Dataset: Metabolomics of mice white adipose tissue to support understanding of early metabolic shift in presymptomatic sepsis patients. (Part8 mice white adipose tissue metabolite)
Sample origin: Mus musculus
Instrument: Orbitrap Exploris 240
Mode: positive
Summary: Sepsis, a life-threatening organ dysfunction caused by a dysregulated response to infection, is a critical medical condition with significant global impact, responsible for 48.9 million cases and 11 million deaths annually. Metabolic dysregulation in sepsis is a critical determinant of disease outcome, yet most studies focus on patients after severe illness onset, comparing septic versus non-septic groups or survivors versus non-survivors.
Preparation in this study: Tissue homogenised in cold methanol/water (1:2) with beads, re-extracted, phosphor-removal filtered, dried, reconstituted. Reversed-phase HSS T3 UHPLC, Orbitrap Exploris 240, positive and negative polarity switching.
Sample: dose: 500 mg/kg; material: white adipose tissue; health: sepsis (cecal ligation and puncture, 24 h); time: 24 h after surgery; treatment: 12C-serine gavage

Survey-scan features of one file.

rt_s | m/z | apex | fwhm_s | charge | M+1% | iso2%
503 | 381.244 | 1.5e5 | 3 | - | - | -
503 | 512.795 | 1.1e5 | 4 | - | - | -
503 | 230.183 | 1.0e5 | 5 | - | - | -
503 | 257.247 | 9.1e4 | 14 | - | - | -
503 | 139.075 | 7.3e4 | 22 | - | - | -
504 | 436.269 | 4.0e5 | 3 | - | - | -
504 | 358.222 | 1.4e5 | 3 | - | - | -
504 | 685.436 | 1.4e5 | 55 | - | - | -
504 | 387.214 | 8.0e4 | 5 | - | - | -
504 | 246.862 | 8.6e4 | 23 | - | - | -
505 | 367.257 | 4.1e5 | 3 | - | - | -
505 | 228.232 | 1.1e5 | 22 | - | - | -
505 | 248.900 | 1.1e5 | 35 | - | - | -
505 | 289.179 | 9.4e4 | 6 | - | - | -
506 | 86.060 | 2.8e5 | 3 | - | - | -
506 | 281.117 | 1.5e5 | 3 | - | - | -
506 | 415.212 | 1.4e5 | 7 | - | - | -
506 | 233.153 | 1.3e5 | 4 | - | - | -
506 | 104.071 | 1.1e5 | 4 | - | - | -
506 | 193.122 | 8.0e4 | 7 | - | - | -
506 | 183.102 | 4.9e5 | 5 | - | - | -
506 | 256.191 | 4.1e5 | 3 | - | - | -
506 | 135.080 | 3.8e5 | 5 | - | - | -
506 | 330.227 | 3.4e5 | 3 | - | - | -
506 | 296.222 | 3.1e5 | 3 | - | - | -
506 | 165.091 | 2.3e5 | 4 | - | - | -
506 | 216.196 | 1.6e5 | 3 | - | - | -
506 | 121.065 | 1.4e5 | 3 | - | - | -
506 | 89.085 | 7.6e4 | 5 | - | - | -
506 | 293.210 | 7.4e4 | 7 | - | - | -
506 | 143.107 | 5.8e4 | 13 | - | - | -
507 | 368.301 | 4.7e5 | 4 | - | - | -
507 | 265.180 | 2.5e5 | 4 | - | - | -
507 | 450.771 | 2.1e5 | 9 | 1 | 43 | -
507 | 315.157 | 2.1e5 | 3 | - | - | -
507 | 149.096 | 8.6e4 | 3 | - | - | -
507 | 295.190 | 8.4e4 | 5 | - | - | -
507 | 175.148 | 7.9e4 | 7 | - | - | -
507 | 392.288 | 7.6e4 | 5 | - | - | -
507 | 517.778 | 7.5e4 | 5 | - | - | -
508 | 198.185 | 3.6e5 | 4 | - | - | -
508 | 211.206 | 1.1e5 | 17 | - | - | -
508 | 364.834 | 1.1e5 | 21 | - | - | -
508 | 146.974 | 1.0e5 | 41 | - | - | -
508 | 237.148 | 6.2e4 | 8 | - | - | -
508 | 289.194 | 2.5e5 | 3 | - | - | -
508 | 120.102 | 1.1e5 | 41 | - | - | -
508 | 134.959 | 9.4e4 | 28 | - | - | -
508 | 191.143 | 8.1e4 | 9 | - | - | -
508 | 163.112 | 6.7e4 | 4 | - | - | -
509 | 165.055 | 3.8e5 | 4 | - | - | -
509 | 253.143 | 3.6e5 | 5 | - | - | -
509 | 197.081 | 3.0e5 | 3 | - | - | -
509 | 307.248 | 2.5e5 | 3 | - | - | -
509 | 301.141 | 1.3e5 | 54 | - | - | -
509 | 235.133 | 1.2e5 | 3 | - | - | -
509 | 451.273 | 1.2e5 | 5 | 2 | 79 | -
510 | 163.148 | 8.6e4 | 7 | - | - | -
510 | 99.044 | 8.4e4 | 27 | - | - | -
510 | 287.149 | 8.0e4 | 7 | - | - | -
510 | 281.210 | 6.0e4 | 6 | - | - | -
510 | 240.232 | 3.5e5 | 3 | - | - | -
510 | 186.185 | 3.4e5 | 3 | - | - | -
510 | 293.174 | 1.7e5 | 4 | - | - | -
510 | 207.159 | 9.2e4 | 8 | - | - | -
511 | 263.222 | 5.4e5 | 4 | - | - | -
511 | 279.195 | 1.4e5 | 5 | - | - | -
511 | 175.112 | 1.3e5 | 3 | - | - | -
511 | 444.807 | 1.2e5 | 49 | - | - | -
511 | 217.159 | 8.6e4 | 3 | - | - | -
511 | 313.330 | 7.9e4 | 18 | - | - | -
511 | 150.027 | 7.4e4 | 15 | - | - | -
511 | 482.405 | 7.0e4 | 18 | - | - | -
511 | 200.128 | 6.8e4 | 13 | - | - | -
511 | 127.075 | 6.7e4 | 4 | - | - | -
512 | 294.206 | 4.5e5 | 4 | - | - | -
512 | 320.243 | 3.8e5 | 6 | - | - | -
512 | 315.135 | 3.2e5 | 4 | - | - | -
512 | 303.217 | 1.2e5 | 3 | - | - | -
512 | 215.164 | 1.2e5 | 5 | - | - | -
512 | 163.075 | 1.0e5 | 10 | - | - | -
512 | 267.231 | 7.5e4 | 15 | - | - | -
512 | 376.342 | 6.0e4 | 7 | - | - | -
512 | 247.168 | 5.8e4 | 5 | - | - | -
512 | 367.245 | 1.7e5 | 5 | - | - | -
512 | 327.253 | 1.4e5 | 5 | - | - | -
512 | 335.219 | 1.4e5 | 5 | - | - | -
512 | 313.237 | 1.4e5 | 5 | - | - | -
512 | 413.266 | 1.1e5 | 35 | - | - | -
512 | 309.242 | 7.5e4 | 4 | - | - | -
513 | 230.211 | 3.9e5 | 5 | - | - | -
513 | 103.075 | 9.3e4 | 9 | - | - | -
513 | 512.795 | 7.5e4 | 15 | - | - | -
513 | 127.112 | 6.9e4 | 9 | - | - | -
513 | 241.180 | 6.4e4 | 7 | - | - | -
513 | 285.206 | 5.7e4 | 6 | - | - | -
514 | 253.214 | 2.5e5 | 8 | - | - | -
514 | 594.397 | 1.7e5 | 3 | - | - | -
514 | 298.877 | 1.3e5 | 37 | - | - | -
514 | 149.961 | 7.1e4 | 21 | - | - | -
514 | 223.064 | 7.1e4 | 10 | - | - | -
514 | 581.356 | 1.1e5 | 3 | - | - | -
514 | 219.195 | 1.0e5 | 4 | - | - | -
514 | 281.173 | 9.6e4 | 8 | - | - | -
514 | 275.258 | 8.6e4 | 23 | - | - | -
514 | 99.080 | 7.6e4 | 17 | - | - | -
515 | 263.889 | 1.2e5 | 51 | - | - | -
515 | 559.343 | 1.0e5 | 3 | 2 | 88 | -
515 | 579.361 | 8.9e4 | 6 | - | - | -
515 | 392.288 | 6.5e4 | 4 | - | - | -
515 | 215.126 | 6.2e4 | 7 | - | - | -
515 | 503.822 | 6.0e4 | 5 | - | - | -
516 | 537.832 | 1.2e5 | 3 | - | - | -
516 | 537.330 | 1.1e5 | 3 | - | - | -
516 | 291.253 | 1.0e5 | 40 | - | - | -
516 | 290.926 | 7.7e4 | 15 | - | - | -
516 | 263.200 | 7.3e4 | 5 | - | - | -
516 | 153.127 | 6.1e4 | 3 | - | - | -
516 | 251.164 | 6.0e4 | 5 | - | - | -
516 | 241.216 | 1.8e5 | 16 | - | - | -
516 | 387.214 | 7.0e4 | 13 | - | - | -
517 | 269.247 | 1.2e5 | 51 | - | - | -
517 | 565.353 | 8.0e4 | 5 | - | - | -
517 | 197.117 | 6.7e4 | 11 | - | - | -
517 | 518.813 | 6.2e4 | 4 | - | - | -
518 | 601.374 | 7.0e4 | 13 | - | - | -
518 | 587.366 | 6.8e4 | 5 | - | - | -
518 | 683.293 | 1.6e5 | 59 | - | - | -
518 | 257.247 | 6.3e4 | 5 | - | - | -
519 | 297.204 | 5.9e5 | 60 | - | - | -
519 | 247.167 | 2.0e5 | 3 | - | - | -
519 | 176.972 | 1.2e5 | 51 | - | - | -
519 | 341.244 | 9.0e4 | 8 | - | - | -
519 | 197.154 | 8.7e4 | 13 | - | - | -
519 | 144.066 | 8.6e4 | 21 | - | - | -
519 | 131.070 | 6.6e4 | 5 | - | - | -
519 | 654.333 | 6.2e4 | 4 | - | - | -
520 | 337.246 | 1.5e5 | 5 | - | - | -
520 | 255.123 | 1.5e5 | 4 | - | - | -
520 | 313.957 | 1.4e5 | 51 | - | - | -
520 | 703.507 | 1.2e5 | 21 | - | - | -
520 | 415.211 | 1.1e5 | 11 | - | - | -
520 | 328.212 | 9.1e4 | 3 | - | - | -
520 | 129.055 | 6.0e5 | 4 | - | - | -
520 | 87.044 | 5.5e5 | 4 | - | - | -
520 | 101.060 | 3.7e5 | 5 | - | - | -
520 | 698.264 | 2.4e5 | 56 | 1 | 29 | -
520 | 316.321 | 2.0e5 | 3 | - | - | -
520 | 133.050 | 1.3e5 | 3 | - | - | -
520 | 276.217 | 1.0e5 | 3 | - | - | -
520 | 424.363 | 6.0e4 | 7 | - | - | -
521 | 281.138 | 1.6e5 | 4 | - | - | -
521 | 437.194 | 1.3e5 | 4 | - | - | -
521 | 323.221 | 1.3e5 | 3 | - | - | -
521 | 233.190 | 1.1e5 | 7 | - | - | -
521 | 298.207 | 1.0e5 | 18 | - | - | -
521 | 183.138 | 1.0e5 | 12 | - | - | -
521 | 564.359 | 8.0e4 | 9 | - | - | -
521 | 199.126 | 7.4e4 | 10 | - | - | -
521 | 403.233 | 7.2e4 | 9 | - | - | -
521 | 193.143 | 7.0e4 | 15 | - | - | -
521 | 441.297 | 6.2e4 | 8 | - | - | -
522 | 297.242 | 5.0e5 | 3 | - | - | -
522 | 279.232 | 4.9e5 | 4 | - | - | -
522 | 332.280 | 4.7e5 | 3 | - | - | -
522 | 337.235 | 4.6e5 | 3 | - | - | -
522 | 315.253 | 4.0e5 | 3 | - | - | -
522 | 267.925 | 1.6e5 | 57 | - | - | -
522 | 425.775 | 1.5e5 | 7 | 2 | 61 | -
522 | 404.277 | 1.0e5 | 3 | - | - | -
522 | 366.865 | 9.3e4 | 24 | - | - | -
522 | 281.912 | 7.8e4 | 13 | - | - | -
522 | 136.990 | 7.0e4 | 5 | - | - | -
522 | 350.947 | 6.9e4 | 5 | - | - | -
522 | 513.322 | 6.2e4 | 5 | - | - | -
522 | 446.801 | 6.1e4 | 9 | - | - | -
522 | 382.296 | 4.7e5 | 3 | - | - | -
522 | 181.159 | 1.8e5 | 5 | - | - | -
522 | 163.148 | 1.2e5 | 3 | - | - | -
522 | 368.425 | 1.0e5 | 39 | - | - | -
522 | 427.267 | 8.4e4 | 20 | - | - | -
522 | 84.044 | 8.3e4 | 17 | - | - | -
522 | 187.133 | 8.3e4 | 9 | - | - | -
522 | 98.079 | 7.7e4 | 20 | - | - | -
522 | 200.128 | 6.8e4 | 4 | - | - | -
523 | 87.077 | 2.1e5 | 9 | - | - | -
523 | 87.084 | 2.0e5 | 13 | - | - | -
523 | 285.298 | 7.0e4 | 7 | - | - | -
523 | 174.962 | 6.0e4 | 6 | - | - | -
523 | 211.144 | 5.9e4 | 4 | - | - | -
523 | 686.440 | 5.8e4 | 4 | - | - | -
524 | 221.190 | 2.0e5 | 5 | - | - | -
524 | 225.132 | 9.9e4 | 31 | - | - | -
524 | 543.340 | 8.9e4 | 21 | - | - | -
524 | 310.235 | 3.0e5 | 3 | - | - | -
524 | 186.185 | 2.5e5 | 3 | - | - | -
525 | 188.128 | 8.0e4 | 20 | - | - | -
525 | 499.314 | 8.0e4 | 13 | - | - | -
525 | 600.698 | 7.9e4 | 19 | - | - | -
526 | 212.201 | 4.9e5 | 4 | - | - | -
526 | 219.174 | 4.8e5 | 5 | 1 | 15 | -
526 | 267.172 | 4.2e5 | 8 | - | - | -
526 | 163.075 | 3.3e5 | 3 | - | - | -
526 | 279.204 | 3.2e5 | 3 | - | - | -
526 | 332.292 | 1.8e5 | 5 | - | - | -
526 | 87.084 | 1.7e5 | 5 | - | - | -
526 | 553.408 | 1.3e5 | 18 | - | - | -
526 | 343.154 | 1.2e5 | 3 | - | - | -
526 | 119.085 | 1.0e5 | 9 | - | - | -
526 | 190.077 | 9.8e4 | 22 | - | - | -
526 | 137.096 | 7.5e4 | 4 | - | - | -
526 | 661.312 | 6.4e4 | 6 | - | - | -
526 | 98.984 | 3.2e5 | 3 | - | - | -
526 | 177.127 | 3.2e5 | 6 | - | - | -
526 | 211.109 | 2.8e5 | 3 | - | - | -
526 | 331.284 | 2.0e5 | 57 | - | - | -
526 | 678.338 | 1.4e5 | 30 | - | - | -
526 | 177.993 | 1.4e5 | 51 | - | - | -
526 | 397.343 | 1.3e5 | 3 | - | - | -
526 | 97.065 | 1.0e5 | 4 | - | - | -
527 | 336.931 | 2.3e5 | 59 | - | - | -
527 | 255.232 | 1.8e5 | 56 | - | - | -
527 | 542.273 | 2.8e5 | 4 | - | - | -
528 | 457.357 | 5.1e5 | 5 | - | - | -
528 | 394.303 | 4.5e5 | 4 | - | - | -
528 | 846.611 | 4.1e5 | 3 | - | - | -
528 | 341.278 | 3.8e5 | 4 | - | - | -
528 | 684.385 | 3.2e5 | 3 | - | - | -
528 | 635.152 | 2.8e5 | 6 | - | - | -
528 | 499.264 | 2.8e5 | 4 | - | - | -
528 | 428.333 | 2.8e5 | 3 | - | - | -
528 | 269.211 | 2.1e5 | 6 | - | - | -
529 | 107.588 | 6.3e5 | 4 | - | - | -
529 | 839.639 | 5.6e5 | 3 | 1 | 79 | -
529 | 503.290 | 4.5e5 | 5 | - | - | -
529 | 210.667 | 3.3e5 | 3 | - | - | -
529 | 185.154 | 2.6e5 | 5 | - | - | -
529 | 509.389 | 2.5e5 | 3 | - | - | -
529 | 131.961 | 2.0e5 | 6 | - | - | -
529 | 128.107 | 1.8e5 | 10 | - | - | -
529 | 613.169 | 5.9e5 | 5 | - | - | -
529 | 474.354 | 5.9e5 | 5 | - | - | -
529 | 878.547 | 5.6e5 | 4 | - | - | -
529 | 316.321 | 5.5e5 | 4 | - | - | -
529 | 431.319 | 4.9e5 | 4 | - | - | -
529 | 497.272 | 4.4e5 | 4 | - | - | -
529 | 426.322 | 3.3e5 | 4 | - | - | -
529 | 673.898 | 2.4e5 | 3 | - | - | -
529 | 271.238 | 2.4e5 | 4 | - | - | -
531 | 239.070 | 3.0e5 | 3 | - | - | -
531 | 678.339 | 1.6e5 | 3 | - | - | -
531 | 387.214 | 5.6e5 | 3 | - | - | -
531 | 380.301 | 2.6e5 | 2 | - | - | -
531 | 310.201 | 2.6e5 | 3 | - | - | -
531 | 87.077 | 2.0e5 | 2 | - | - | -
531 | 681.997 | 1.8e5 | 3 | - | - | -
531 | 548.452 | 1.4e5 | 22 | - | - | -
531 | 193.122 | 1.0e5 | 11 | - | - | -
531 | 225.148 | 1.0e5 | 12 | - | - | -
532 | 248.258 | 4.9e5 | 3 | - | - | -
532 | 351.099 | 2.5e5 | 3 | - | - | -
532 | 277.237 | 1.7e5 | 3 | - | - | -
532 | 328.215 | 1.5e5 | 3 | - | - | -
532 | 513.322 | 1.0e5 | 10 | - | - | -
533 | 195.102 | 5.7e5 | 4 | - | - | -
533 | 265.216 | 4.6e5 | 4 | - | - | -
533 | 223.097 | 4.4e5 | 3 | - | - | -
533 | 332.292 | 3.2e5 | 7 | - | - | -
533 | 177.091 | 1.9e5 | 3 | - | - | -
533 | 332.860 | 1.2e5 | 22 | - | - | -
533 | 361.327 | 1.2e5 | 11 | - | - | -
533 | 267.268 | 9.2e4 | 9 | - | - | -
533 | 256.300 | 8.5e4 | 10 | - | - | -
533 | 136.990 | 7.5e4 | 7 | - | - | -
533 | 269.248 | 5.7e5 | 4 | 1 | 20 | -
533 | 275.258 | 8.9e4 | 5 | - | - | -
534 | 309.119 | 2.4e5 | 4 | - | - | -
534 | 326.146 | 1.1e5 | 5 | - | - | -
534 | 298.207 | 7.1e4 | 4 | - | - | -
534 | 139.112 | 6.4e4 | 5 | - | - | -
535 | 251.128 | 2.7e5 | 4 | - | - | -
535 | 445.276 | 1.8e5 | 4 | - | - | -
535 | 115.039 | 1.6e5 | 7 | - | - | -
535 | 565.353 | 9.1e4 | 6 | - | - | -
535 | 84.044 | 8.5e4 | 3 | - | - | -
535 | 378.249 | 3.0e5 | 3 | - | - | -
535 | 143.070 | 2.7e5 | 8 | - | - | -
535 | 111.044 | 1.9e5 | 4 | - | - | -
535 | 374.327 | 1.6e5 | 3 | - | - | -
535 | 115.075 | 1.1e5 | 12 | - | - | -
535 | 282.279 | 7.8e4 | 10 | - | - | -
535 | 89.071 | 7.2e4 | 4 | - | - | -
535 | 267.231 | 6.8e4 | 3 | - | - | -
536 | 298.082 | 6.0e5 | 3 | - | - | -
536 | 299.062 | 4.6e5 | 3 | - | - | -
536 | 203.128 | 4.5e5 | 4 | - | - | -
536 | 299.079 | 4.0e5 | 3 | - | - | -
536 | 281.173 | 3.9e5 | 3 | - | - | -
536 | 381.298 | 3.1e5 | 12 | - | - | -
536 | 181.071 | 2.4e5 | 3 | - | - | -
536 | 411.094 | 2.4e5 | 3 | - | - | -
536 | 163.060 | 2.0e5 | 3 | - | - | -
536 | 224.063 | 1.5e5 | 3 | - | - | -
536 | 250.178 | 1.5e5 | 12 | - | - | -
536 | 281.051 | 1.3e5 | 3 | - | - | -
536 | 413.266 | 1.1e5 | 9 | - | - | -
536 | 189.112 | 8.0e4 | 6 | - | - | -
536 | 325.200 | 7.7e4 | 7 | - | - | -
536 | 197.117 | 7.7e4 | 5 | - | - | -
536 | 600.697 | 7.5e4 | 9 | - | - | -
536 | 686.438 | 6.4e4 | 5 | - | - | -
537 | 149.045 | 2.8e5 | 3 | - | - | -
537 | 238.099 | 1.7e5 | 66 | - | - | -
537 | 226.141 | 1.1e5 | 12 | - | - | -
537 | 197.154 | 1.0e5 | 18 | - | - | -
537 | 151.112 | 1.0e5 | 13 | - | - | -
537 | 476.306 | 9.8e4 | 9 | - | - | -
537 | 372.892 | 9.3e4 | 11 | - | - | -
537 | 521.328 | 8.7e4 | 6 | - | - | -
537 | 290.926 | 8.3e4 | 7 | - | - | -
537 | 699.265 | 7.8e4 | 9 | - | - | -
537 | 537.536 | 7.6e4 | 6 | - | - | -
537 | 256.227 | 1.5e5 | 3 | - | - | -
537 | 99.044 | 1.1e5 | 36 | - | - | -
537 | 70.065 | 9.4e4 | 7 | - | - | -
537 | 109.065 | 6.8e4 | 7 | - | - | -
538 | 330.210 | 1.8e5 | 6 | - | - | -
538 | 345.185 | 1.3e5 | 3 | - | - | -
538 | 239.163 | 1.1e5 | 12 | - | - | -
538 | 654.259 | 1.1e5 | 12 | - | - | -
538 | 503.822 | 1.0e5 | 23 | - | - | -
538 | 251.164 | 9.2e4 | 7 | - | - | -
538 | 149.961 | 8.7e4 | 10 | - | - | -
538 | 364.834 | 8.6e4 | 22 | - | - | -
538 | 481.817 | 8.4e4 | 7 | - | - | -
538 | 144.983 | 8.3e4 | 4 | - | - | -
538 | 512.795 | 8.1e4 | 9 | - | - | -
539 | 233.211 | 5.6e5 | 3 | - | - | -
539 | 181.050 | 4.8e5 | 4 | - | - | -
539 | 317.115 | 3.4e5 | 4 | - | - | -
539 | 683.293 | 1.9e5 | 13 | - | - | -
539 | 579.293 | 1.8e5 | 3 | - | - | -
539 | 236.071 | 1.1e5 | 10 | - | - | -
539 | 335.165 | 1.1e5 | 3 | - | - | -
539 | 221.154 | 1.1e5 | 7 | - | - | -
539 | 217.068 | 1.0e5 | 11 | - | - | -
539 | 144.066 | 1.0e5 | 11 | - | - | -
539 | 357.147 | 9.1e4 | 3 | - | - | -
539 | 123.092 | 8.9e4 | 11 | - | - | -
539 | 468.389 | 8.7e4 | 7 | - | - | -
539 | 127.075 | 7.7e4 | 7 | - | - | -
539 | 323.916 | 7.2e4 | 8 | - | - | -
539 | 359.291 | 2.9e5 | 5 | - | - | -
539 | 332.331 | 2.7e5 | 4 | - | - | -
539 | 207.174 | 1.9e5 | 18 | - | - | -
539 | 587.367 | 9.2e4 | 4 | - | - | -
540 | 217.143 | 3.5e5 | 4 | - | - | -
540 | 698.263 | 2.4e5 | 14 | - | - | -
540 | 382.301 | 9.4e4 | 10 | - | - | -
540 | 248.900 | 9.0e4 | 12 | - | - | -
540 | 294.920 | 8.1e4 | 5 | - | - | -
540 | 111.080 | 7.1e4 | 7 | - | - | -
541 | 399.235 | 5.2e5 | 5 | 1 | 22 | -
541 | 277.237 | 3.0e5 | 3 | - | - | -
541 | 258.279 | 1.2e5 | 3 | - | - | -
541 | 359.243 | 3.0e5 | 5 | - | - | -
541 | 394.280 | 9.4e4 | 3 | - | - | -
541 | 415.211 | 8.8e4 | 4 | - | - | -
541 | 296.258 | 8.2e4 | 4 | - | - | -
542 | 293.209 | 2.0e5 | 5 | - | - | -
542 | 89.085 | 7.4e4 | 5 | - | - | -
543 | 388.254 | 1.3e5 | 23 | - | - | -
543 | 300.202 | 1.1e5 | 22 | - | - | -
543 | 252.997 | 1.1e5 | 22 | - | - | -
543 | 296.899 | 9.8e4 | 12 | - | - | -
543 | 158.097 | 7.7e4 | 11 | - | - | -
543 | 399.179 | 1.8e5 | 3 | - | - | -
543 | 213.185 | 1.3e5 | 13 | - | - | -
543 | 225.185 | 1.2e5 | 16 | - | - | -
544 | 355.215 | 3.4e5 | 3 | - | - | -
544 | 415.247 | 2.8e5 | 5 | - | - | -
544 | 183.174 | 2.5e5 | 5 | - | - | -
544 | 659.481 | 2.3e5 | 20 | - | - | -
544 | 163.112 | 1.9e5 | 9 | - | - | -
544 | 135.080 | 1.5e5 | 5 | - | - | -
544 | 125.096 | 9.8e4 | 22 | - | - | -
544 | 86.060 | 8.8e4 | 7 | - | - | -
544 | 397.236 | 6.0e5 | 5 | 1 | 21 | -
544 | 316.285 | 5.9e5 | 3 | - | - | -
544 | 316.321 | 2.4e5 | 3 | - | - | -
544 | 396.240 | 1.8e5 | 5 | - | - | -
544 | 411.253 | 1.7e5 | 5 | - | - | -
544 | 410.292 | 1.4e5 | 5 | - | - | -
544 | 422.348 | 1.4e5 | 3 | - | - | -
544 | 520.333 | 1.0e5 | 21 | - | - | -
545 | 357.244 | 4.6e5 | 5 | 1 | 22 | -
545 | 406.297 | 3.2e5 | 5 | - | - | -
545 | 375.255 | 3.0e5 | 5 | - | - | -
545 | 727.478 | 2.8e5 | 3 | - | - | -
545 | 131.070 | 2.1e5 | 9 | - | - | -
